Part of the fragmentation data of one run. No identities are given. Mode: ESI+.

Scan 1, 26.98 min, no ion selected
609.9000; 6890 | 614.2000; 10000 | 624.1000; 6924 | 632.1000; 9424 | 633.9000; 6885 | 639.5000; 6899
642.6000; 6875 | 643.2000; 6875 | 644.6000; 6880 | 648.2000; 6895 | 668.6000; 6885 | 700.3000; 6904
703.9000; 6885 | 745.4000; 6909 | 746.8000; 6875 | 752.5000; 6875 | 776.5000; 6919 | 802.5000; 6890
827.1000; 6885 | 832.1000; 6875

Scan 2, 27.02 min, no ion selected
604.4000; 6758 | 615.6000; 6763 | 647.4000; 6763 | 648.9000; 6743 | 669.3000; 6763 | 674.9000; 6768
678.3000; 8813 | 691.7000; 6748 | 723.4000; 6753 | 738.2000; 6753 | 764.2000; 6758 | 767.8000; 6763
772.0000; 10000 | 785.3000; 6763 | 798.0000; 6763 | 799.5000; 6777 | 808.7000; 6753 | 819.9000; 6763
823.5000; 6782 | 844.0000; 6748

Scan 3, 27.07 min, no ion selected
622.2000; 10000 | 625.4000; 5815 | 651.4000; 5781 | 692.4000; 5791 | 694.5000; 5786 | 697.9000; 5806
701.5000; 5786 | 718.4000; 5791 | 724.0000; 5811 | 727.6000; 5806 | 755.9000; 5786 | 759.3000; 5786
761.9000; 5874 | 762.9000; 5791 | 779.8000; 5781 | 798.2000; 5796 | 829.9000; 5815 | 830.5000; 5786
835.5000; 5801 | 839.1000; 5811

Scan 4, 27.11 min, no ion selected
603.9000; 5728 | 609.5000; 5737 | 618.7000; 5723 | 625.4000; 10000 | 634.1000; 5732 | 639.2000; 5723
644.7000; 5718 | 652.5000; 5723 | 656.0000; 5767 | 665.2000; 5762 | 680.0000; 5732 | 700.4000; 5723
735.7000; 5732 | 741.3000; 5728 | 760.6000; 6895 | 767.4000; 5742 | 799.1000; 5723 | 801.6000; 6777
802.7000; 5742 | 806.3000; 5757

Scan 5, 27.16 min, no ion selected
612.2000; 6167 | 619.4000; 6172 | 627.0000; 6147 | 630.5000; 6172 | 641.6000; 9893 | 643.1000; 10000
682.7000; 6162 | 686.3000; 6147 | 695.5000; 6172 | 703.1000; 6147 | 708.9000; 8828 | 732.8000; 6147
755.3000; 6147 | 758.8000; 6157 | 764.5000; 6191 | 781.5000; 6147 | 824.3000; 6147 | 831.5000; 6147
835.0000; 6162 | 840.6000; 6211

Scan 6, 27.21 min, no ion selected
628.2000; 9902 | 657.3000; 9961 | 666.5000; 9907 | 672.1000; 9888 | 674.1000; 9888 | 724.2000; 9888
727.8000; 9897 | 733.4000; 9976 | 742.6000; 9888 | 759.5000; 10000 | 768.7000; 9907 | 774.3000; 9912
780.6000; 9932 | 784.1000; 9888 | 787.7000; 9888 | 791.2000; 9888 | 794.8000; 9907 | 796.8000; 9907
809.6000; 9922 | 840.2000; 9922

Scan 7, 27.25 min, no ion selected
602.2000; 7300 | 606.3000; 7275 | 613.5000; 7271 | 640.8000; 7808 | 642.6000; 10000 | 662.3000; 7349
674.8000; 7290 | 684.0000; 7280 | 689.6000; 7271 | 693.2000; 7290 | 698.8000; 7266 | 704.4000; 7271
712.3000; 8462 | 754.6000; 7285 | 756.6000; 7290 | 765.8000; 7300 | 780.6000; 7280 | 832.7000; 7290
836.3000; 7271 | 838.3000; 7261

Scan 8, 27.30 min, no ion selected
617.8000; 4685 | 649.5000; 4685 | 658.7000; 4690 | 672.0000; 4685 | 675.6000; 10000 | 688.3000; 4685
712.8000; 4695 | 720.0000; 4700 | 725.6000; 4685 | 734.8000; 4702 | 736.8000; 4695 | 740.6000; 7520
781.8000; 4712 | 796.1000; 4685 | 798.1000; 4697 | 801.7000; 4692 | 803.7000; 4700 | 827.7000; 4683
833.3000; 4690 | 837.2000; 7441

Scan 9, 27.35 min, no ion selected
620.4000; 7944 | 626.6000; 7920 | 629.6000; 7930 | 637.2000; 7910 | 640.8000; 7915 | 655.6000; 7949
675.6000; 10000 | 683.8000; 7915 | 690.9000; 7910 | 696.5000; 7939 | 698.5000; 7915 | 705.1000; 9604
723.0000; 8237 | 726.2000; 7910 | 731.8000; 7915 | 757.8000; 7920 | 763.5000; 7915 | 798.7000; 7910
824.8000; 7920 | 843.2000; 7915

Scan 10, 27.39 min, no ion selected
602.5000; 7739 | 638.4000; 7739 | 640.7000; 7983 | 658.9000; 7734 | 663.9000; 7764 | 669.5000; 7749
689.9000; 7754 | 699.5000; 10000 | 719.6000; 7749 | 725.2000; 7749 | 728.8000; 7793 | 730.8000; 7759
740.0000; 7739 | 764.1000; 7734 | 788.6000; 7754 | 797.8000; 7739 | 804.9000; 7734 | 807.6000; 7734
840.8000; 8047 | 842.2000; 7734

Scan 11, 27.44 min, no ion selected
620.0000; 7812 | 629.2000; 7817 | 638.4000; 7837 | 640.7000; 8994 | 675.6000; 10000 | 676.3000; 7822
686.9000; 7812 | 692.6000; 7812 | 699.8000; 7837 | 705.3000; 7812 | 717.2000; 7808 | 752.4000; 7817
759.6000; 7837 | 766.7000; 7837 | 768.8000; 7837 | 775.9000; 7812 | 828.5000; 7812 | 833.6000; 7812
835.6000; 7812 | 842.8000; 7822

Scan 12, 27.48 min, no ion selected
602.0000; 6040 | 611.2000; 6040 | 626.4000; 10000 | 648.5000; 6040 | 663.3000; 6040 | 671.0000; 6045
678.2000; 6040 | 692.7000; 7891 | 707.9000; 6035 | 728.4000; 6040 | 734.0000; 6045 | 737.6000; 6050
746.9000; 6035 | 749.5000; 6035 | 793.4000; 6040 | 808.2000; 6035 | 810.2000; 6035 | 813.8000; 6040
834.3000; 6045 | 839.9000; 6035

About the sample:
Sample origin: Homo sapiens
Run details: strain: hMEC FL2; material: mammary epithelial stem-like cells; method: P241-P369 scan
Title: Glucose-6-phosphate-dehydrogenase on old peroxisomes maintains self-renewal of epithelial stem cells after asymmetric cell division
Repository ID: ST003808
